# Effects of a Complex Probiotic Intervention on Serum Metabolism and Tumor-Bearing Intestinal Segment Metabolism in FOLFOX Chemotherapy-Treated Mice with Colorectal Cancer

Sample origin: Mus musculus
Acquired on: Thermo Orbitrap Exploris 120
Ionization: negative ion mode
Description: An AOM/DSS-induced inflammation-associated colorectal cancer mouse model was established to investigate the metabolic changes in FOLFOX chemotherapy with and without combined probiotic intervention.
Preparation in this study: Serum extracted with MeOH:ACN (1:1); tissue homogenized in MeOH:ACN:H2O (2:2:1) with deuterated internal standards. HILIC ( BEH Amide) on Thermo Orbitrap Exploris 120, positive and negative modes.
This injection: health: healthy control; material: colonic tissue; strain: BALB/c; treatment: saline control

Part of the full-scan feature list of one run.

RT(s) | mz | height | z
230 | 373.985 | 1.9e5 | -
230 | 321.129 | 1.9e5 | -
230 | 72.993 | 1.8e5 | -
230 | 247.970 | 1.8e5 | -
230 | 214.020 | 1.7e5 | -
230 | 285.048 | 1.6e5 | -
230 | 300.048 | 1.9e6 | 1
230 | 349.053 | 1.5e6 | 1
230 | 317.074 | 4.7e5 | -
230 | 217.991 | 4.1e5 | -
231 | 318.058 | 1.8e6 | 1
231 | 301.032 | 8.2e5 | -
231 | 241.022 | 4.7e5 | -
231 | 160.061 | 3.6e5 | -
231 | 286.032 | 3.6e5 | -
231 | 268.022 | 3.4e5 | -
231 | 328.007 | 2.7e5 | -
231 | 333.991 | 2.3e5 | -
231 | 400.061 | 2.1e5 | -
232 | 373.100 | 7.3e5 | -
232 | 322.066 | 5.2e5 | -
232 | 303.059 | 4.3e5 | -
232 | 395.082 | 4.2e5 | -
232 | 345.033 | 4.2e5 | -
232 | 417.064 | 2.6e5 | -
232 | 240.063 | 2.5e5 | -
232 | 404.069 | 2.3e5 | -
232 | 338.039 | 2.3e5 | -
232 | 304.043 | 2.2e5 | -
232 | 269.006 | 1.5e5 | -
232 | 217.082 | 1.4e6 | -
232 | 146.965 | 8.1e5 | -
232 | 328.057 | 4.3e5 | -
232 | 382.029 | 4.2e5 | -
232 | 386.032 | 2.7e5 | -
232 | 223.019 | 2.1e5 | -
232 | 244.006 | 1.9e5 | -
232 | 264.108 | 1.7e5 | -
233 | 254.014 | 1.1e6 | 1
233 | 219.998 | 1.0e6 | -
233 | 353.035 | 5.1e5 | -
233 | 428.057 | 2.8e5 | -
233 | 282.994 | 2.7e5 | -
233 | 272.053 | 2.6e5 | -
233 | 236.004 | 2.5e5 | -
233 | 235.953 | 2.0e5 | -
233 | 332.110 | 1.8e5 | -
234 | 211.012 | 9.2e5 | -
234 | 279.034 | 2.0e5 | -
234 | 232.045 | 1.5e5 | -
234 | 308.054 | 1.6e6 | -
234 | 413.056 | 8.5e5 | 1
234 | 302.001 | 7.7e5 | -
234 | 235.991 | 6.5e5 | -
234 | 317.975 | 3.7e5 | -
234 | 435.038 | 3.5e5 | -
234 | 364.996 | 3.0e5 | -
234 | 254.006 | 2.9e5 | -
234 | 429.031 | 2.5e5 | -
234 | 225.051 | 2.4e5 | -
234 | 243.098 | 2.3e5 | -
234 | 451.012 | 2.2e5 | -
234 | 350.003 | 2.2e5 | -
234 | 243.061 | 2.1e5 | -
234 | 240.870 | 2.1e5 | -
234 | 399.979 | 1.8e5 | -
234 | 331.053 | 1.8e5 | -
235 | 561.046 | 1.6e6 | 1
235 | 295.993 | 1.5e6 | -
235 | 555.038 | 1.2e6 | -
235 | 798.109 | 1.2e6 | -
235 | 820.090 | 8.4e5 | -
235 | 776.128 | 8.2e5 | -
235 | 577.020 | 8.1e5 | -
235 | 314.964 | 7.8e5 | 1
235 | 343.015 | 7.8e5 | -
235 | 362.022 | 6.5e5 | -
235 | 377.997 | 5.9e5 | -
235 | 274.103 | 5.4e5 | -
235 | 315.022 | 5.0e5 | -
235 | 605.099 | 4.9e5 | -
235 | 836.064 | 4.6e5 | -
235 | 254.990 | 4.4e5 | -
235 | 583.028 | 4.3e5 | -
235 | 814.082 | 4.2e5 | -
235 | 272.088 | 4.0e5 | -
235 | 565.120 | 4.0e5 | 1
235 | 362.048 | 3.3e5 | -
235 | 599.002 | 2.9e5 | -
235 | 357.962 | 2.8e5 | -
235 | 515.139 | 2.6e5 | -
235 | 394.054 | 2.6e5 | -
235 | 370.014 | 2.5e5 | -
235 | 340.027 | 2.0e5 | -
235 | 313.968 | 1.9e5 | -
235 | 358.989 | 1.8e5 | -
235 | 587.102 | 1.7e5 | -
235 | 273.001 | 1.6e5 | -
235 | 380.970 | 1.6e5 | -
236 | 315.011 | 1.8e6 | 1
236 | 252.986 | 1.4e6 | -
236 | 213.016 | 1.2e6 | -
236 | 580.131 | 9.4e5 | 1
236 | 224.980 | 9.1e5 | -
236 | 285.001 | 6.5e5 | -
236 | 219.061 | 6.2e5 | -
236 | 202.035 | 5.3e5 | -
236 | 328.006 | 4.1e5 | -
236 | 582.072 | 3.8e5 | -
236 | 486.040 | 2.4e5 | -
236 | 303.012 | 2.1e5 | -
236 | 564.106 | 1.7e5 | -
236 | 503.066 | 1.6e5 | -
236 | 360.032 | 1.5e5 | -
236 | 353.076 | 1.9e6 | 1
236 | 244.022 | 1.5e6 | 1
236 | 680.072 | 1.5e6 | -
236 | 226.995 | 1.4e6 | 1
236 | 323.027 | 9.1e5 | 1
236 | 347.037 | 8.6e5 | -
236 | 437.000 | 7.7e5 | 1
236 | 485.056 | 7.0e5 | -
236 | 320.055 | 6.2e5 | -
236 | 612.120 | 5.3e5 | -
236 | 353.028 | 4.5e5 | -
236 | 180.990 | 3.2e5 | -
236 | 507.038 | 3.0e5 | -
236 | 602.113 | 2.7e5 | -
236 | 626.064 | 2.7e5 | -
236 | 256.022 | 2.5e5 | -
236 | 242.990 | 2.5e5 | -
236 | 138.979 | 2.1e5 | -
236 | 332.036 | 2.1e5 | -
236 | 579.099 | 2.0e5 | 1
236 | 516.050 | 1.8e5 | -
237 | 191.019 | 1.5e6 | -
237 | 317.027 | 1.5e6 | -
237 | 330.022 | 8.3e5 | -
237 | 260.088 | 5.4e5 | -
237 | 247.994 | 4.7e5 | -
237 | 307.113 | 4.1e5 | -
237 | 245.006 | 3.3e5 | -
237 | 311.027 | 2.4e5 | -
237 | 375.058 | 1.8e5 | -
238 | 343.068 | 5.7e5 | -
238 | 430.074 | 1.8e5 | -
238 | 359.041 | 1.5e5 | -
238 | 229.082 | 1.5e5 | -
238 | 254.014 | 1.2e6 | -
238 | 367.018 | 1.1e6 | 1
238 | 203.067 | 1.0e6 | -
238 | 385.029 | 9.7e5 | -
238 | 146.965 | 6.4e5 | -
238 | 312.012 | 4.5e5 | -
238 | 235.953 | 3.4e5 | -
238 | 125.899 | 1.9e5 | -
239 | 537.095 | 1.4e6 | 1
239 | 130.014 | 1.5e5 | -
240 | 635.062 | 1.9e6 | -
240 | 316.043 | 1.7e6 | -
240 | 356.004 | 1.3e6 | 1
240 | 354.973 | 7.6e5 | -
240 | 419.053 | 7.0e5 | -
240 | 377.985 | 6.6e5 | -
240 | 334.993 | 5.0e5 | -
240 | 324.962 | 5.0e5 | -
240 | 313.991 | 3.9e5 | -
240 | 251.979 | 3.0e5 | -
240 | 297.996 | 2.8e5 | -
240 | 497.935 | 2.7e5 | -
240 | 418.022 | 2.5e5 | -
240 | 399.967 | 2.4e5 | -
240 | 393.960 | 1.7e5 | -
240 | 98.955 | 2.0e6 | -
240 | 336.857 | 1.9e6 | -
240 | 563.122 | 1.8e6 | 1
240 | 232.882 | 1.1e6 | -
240 | 352.831 | 9.2e5 | -
240 | 661.089 | 8.2e5 | -
240 | 218.904 | 5.0e5 | -
240 | 238.890 | 4.8e5 | -
240 | 178.962 | 3.9e5 | -
240 | 98.964 | 3.8e5 | -
240 | 97.959 | 3.5e5 | -
240 | 118.942 | 3.1e5 | -
240 | 218.944 | 3.1e5 | -
240 | 281.057 | 2.8e5 | -
240 | 420.995 | 2.4e5 | -
240 | 429.009 | 2.4e5 | -
240 | 254.864 | 2.1e5 | -
240 | 354.061 | 2.0e5 | -
241 | 298.980 | 1.6e6 | -
241 | 328.990 | 7.6e5 | -
241 | 200.944 | 5.9e5 | -
241 | 404.042 | 4.9e5 | -
241 | 181.937 | 2.9e5 | -
241 | 260.872 | 2.5e5 | -
241 | 276.846 | 2.1e5 | -
241 | 398.999 | 1.9e5 | -
241 | 314.945 | 1.7e5 | -
241 | 585.104 | 1.6e5 | -
242 | 283.980 | 1.8e6 | -
242 | 270.938 | 1.1e6 | -
242 | 352.044 | 1.1e6 | -
242 | 330.969 | 3.9e5 | -
242 | 312.854 | 3.5e5 | -
242 | 251.957 | 3.5e5 | -
242 | 366.925 | 2.9e5 | -
242 | 269.942 | 2.8e5 | -
242 | 310.853 | 2.3e5 | -
242 | 282.947 | 2.1e5 | -
242 | 298.921 | 2.1e5 | -
242 | 309.854 | 2.0e5 | -
242 | 306.856 | 1.9e5 | -
242 | 235.008 | 1.9e5 | -
242 | 272.882 | 1.9e5 | -
242 | 348.915 | 1.9e5 | -
242 | 312.986 | 1.8e5 | -
242 | 208.937 | 1.7e5 | -
242 | 311.855 | 1.5e5 | -
242 | 337.033 | 1.4e6 | -
242 | 210.971 | 1.2e6 | -
242 | 194.905 | 8.1e5 | -
242 | 287.952 | 7.1e5 | -
242 | 282.974 | 5.1e5 | -
242 | 314.964 | 4.9e5 | -
242 | 330.995 | 3.8e5 | -
242 | 281.014 | 3.7e5 | -
242 | 168.006 | 3.6e5 | -
242 | 177.003 | 3.1e5 | -
242 | 289.948 | 3.0e5 | 1
242 | 254.014 | 2.7e5 | -
242 | 424.047 | 2.5e5 | -
242 | 209.975 | 2.5e5 | -
242 | 242.936 | 2.4e5 | -
242 | 210.910 | 2.2e5 | -
242 | 311.027 | 2.0e5 | -
242 | 262.953 | 2.0e5 | -
242 | 192.988 | 1.8e5 | -
242 | 274.103 | 1.7e5 | -
242 | 429.057 | 1.7e5 | -
242 | 200.980 | 1.6e5 | -
243 | 226.995 | 1.6e6 | -
243 | 153.990 | 1.5e6 | -
243 | 347.037 | 9.2e5 | -
243 | 243.985 | 3.5e5 | -
243 | 444.023 | 3.3e5 | -
243 | 312.006 | 1.6e5 | -
244 | 96.969 | 1.4e6 | -
244 | 453.005 | 7.1e5 | -
244 | 497.064 | 6.8e5 | -
244 | 592.101 | 6.3e5 | -
244 | 158.993 | 5.6e5 | -
244 | 467.032 | 4.6e5 | -
244 | 280.981 | 4.1e5 | -
244 | 513.037 | 3.2e5 | -
244 | 196.894 | 3.1e5 | -
244 | 510.038 | 2.7e5 | -
244 | 468.979 | 2.4e5 | -
244 | 328.007 | 2.2e5 | -
244 | 335.037 | 1.6e5 | -
244 | 317.027 | 1.7e6 | 1
244 | 705.079 | 1.5e6 | -
244 | 85.029 | 1.2e6 | -
244 | 285.000 | 1.2e6 | -
244 | 635.097 | 1.0e6 | -
244 | 521.066 | 8.2e5 | -
244 | 787.076 | 8.2e5 | -
244 | 266.957 | 7.9e5 | -
244 | 111.008 | 7.8e5 | -
244 | 287.016 | 7.6e5 | -
244 | 418.035 | 6.5e5 | -
244 | 313.003 | 6.5e5 | -
244 | 303.011 | 6.2e5 | -
244 | 489.039 | 5.8e5 | -
244 | 209.029 | 5.8e5 | -
244 | 475.065 | 5.8e5 | -
244 | 656.109 | 5.6e5 | -
244 | 771.108 | 5.0e5 | -
244 | 621.081 | 4.2e5 | -
244 | 241.011 | 4.2e5 | -
244 | 702.101 | 3.9e5 | -
244 | 323.987 | 3.9e5 | -
244 | 254.990 | 3.5e5 | -
244 | 437.030 | 3.4e5 | -
244 | 356.995 | 3.2e5 | -
244 | 187.024 | 3.1e5 | -
244 | 362.048 | 2.9e5 | -
244 | 801.094 | 2.8e5 | -
244 | 359.053 | 2.3e5 | -
244 | 678.090 | 1.9e5 | -
244 | 640.141 | 1.9e5 | -
244 | 434.008 | 1.7e5 | -
244 | 290.098 | 1.7e5 | -
244 | 460.084 | 1.7e5 | -
245 | 313.991 | 1.7e6 | -
245 | 240.974 | 1.5e6 | -
245 | 563.076 | 1.1e6 | -
245 | 527.053 | 1.1e6 | 1
245 | 338.987 | 1.1e6 | -
245 | 270.930 | 9.2e5 | 1
245 | 258.985 | 8.4e5 | -
245 | 268.973 | 7.3e5 | -
245 | 300.011 | 6.1e5 | -
245 | 268.915 | 5.8e5 | -
245 | 653.107 | 5.0e5 | -
245 | 471.029 | 4.4e5 | -
245 | 326.004 | 4.1e5 | -
245 | 445.035 | 3.6e5 | -
245 | 543.027 | 3.6e5 | -
245 | 400.970 | 3.5e5 | -
245 | 305.027 | 3.1e5 | -
245 | 363.031 | 2.8e5 | -
245 | 274.055 | 2.7e5 | -
245 | 525.036 | 2.1e5 | 1
245 | 361.016 | 1.9e5 | -
245 | 331.006 | 1.9e5 | -
245 | 529.013 | 1.9e5 | -
245 | 516.052 | 1.6e5 | -
246 | 317.098 | 9.4e5 | -
246 | 473.045 | 6.5e5 | -
246 | 270.001 | 5.1e5 | -
246 | 428.057 | 3.4e5 | -
246 | 487.097 | 3.1e5 | -
246 | 399.009 | 2.8e5 | -
246 | 436.049 | 2.6e5 | -
246 | 402.985 | 2.3e5 | -
246 | 253.008 | 9.7e5 | -
246 | 518.067 | 6.8e5 | 1
246 | 365.000 | 6.0e5 | -
246 | 255.983 | 4.3e5 | -
246 | 494.056 | 3.8e5 | -
246 | 118.998 | 3.3e5 | -
246 | 268.983 | 3.0e5 | -
246 | 334.124 | 2.8e5 | -
246 | 234.001 | 2.6e5 | -
246 | 362.984 | 1.7e5 | -
246 | 540.050 | 1.7e5 | -
247 | 588.103 | 3.4e5 | -
247 | 383.034 | 3.0e5 | -
247 | 738.134 | 2.4e5 | -
247 | 335.011 | 2.1e5 | -
247 | 380.974 | 2.0e5 | -
247 | 282.983 | 1.9e5 | -
247 | 290.954 | 1.7e5 | -
247 | 537.015 | 1.5e5 | -
248 | 401.024 | 7.2e5 | 1
248 | 565.045 | 3.2e5 | -
248 | 274.990 | 2.5e5 | -
248 | 282.557 | 2.2e5 | -
248 | 423.006 | 2.0e5 | -
248 | 329.003 | 1.8e5 | -
248 | 216.134 | 1.7e5 | -
248 | 459.029 | 1.7e5 | -
248 | 332.974 | 1.6e5 | -
248 | 310.993 | 5.8e5 | -
248 | 495.041 | 3.2e5 | -
248 | 311.014 | 3.1e5 | -
248 | 248.983 | 2.3e5 | -
248 | 211.000 | 1.8e5 | -
248 | 329.028 | 1.7e5 | -
249 | 271.056 | 1.6e6 | -
249 | 228.975 | 9.3e5 | -
249 | 285.001 | 7.3e5 | -
249 | 291.082 | 4.7e5 | -
249 | 461.080 | 4.4e5 | -
249 | 302.027 | 4.3e5 | -
249 | 547.119 | 4.2e5 | -
249 | 242.990 | 4.1e5 | -
249 | 298.069 | 3.8e5 | -
249 | 266.006 | 3.5e5 | -
249 | 263.988 | 3.4e5 | -
249 | 319.006 | 3.3e5 | -
249 | 246.986 | 2.8e5 | -
249 | 413.022 | 2.4e5 | -
249 | 363.982 | 1.9e5 | -
249 | 238.905 | 1.7e5 | -
249 | 260.040 | 1.6e5 | -
250 | 300.996 | 4.7e5 | -
250 | 313.003 | 4.5e5 | -
250 | 344.001 | 3.9e5 | -
250 | 362.049 | 3.3e5 | -
250 | 316.006 | 2.8e5 | -
250 | 313.043 | 2.1e5 | -
250 | 309.039 | 2.1e5 | -
250 | 216.957 | 1.6e5 | -
250 | 359.063 | 1.2e6 | 1
250 | 175.024 | 9.6e5 | -
250 | 285.012 | 6.6e5 | -
250 | 509.094 | 5.4e5 | -
250 | 218.030 | 5.2e5 | -
250 | 375.037 | 4.0e5 | -
250 | 272.088 | 3.0e5 | -
250 | 435.046 | 2.3e5 | -
250 | 477.068 | 2.2e5 | -
250 | 441.066 | 2.0e5 | -
250 | 457.040 | 1.9e5 | -
250 | 531.077 | 1.8e5 | -
250 | 157.014 | 1.6e5 | -
251 | 445.051 | 1.1e6 | -
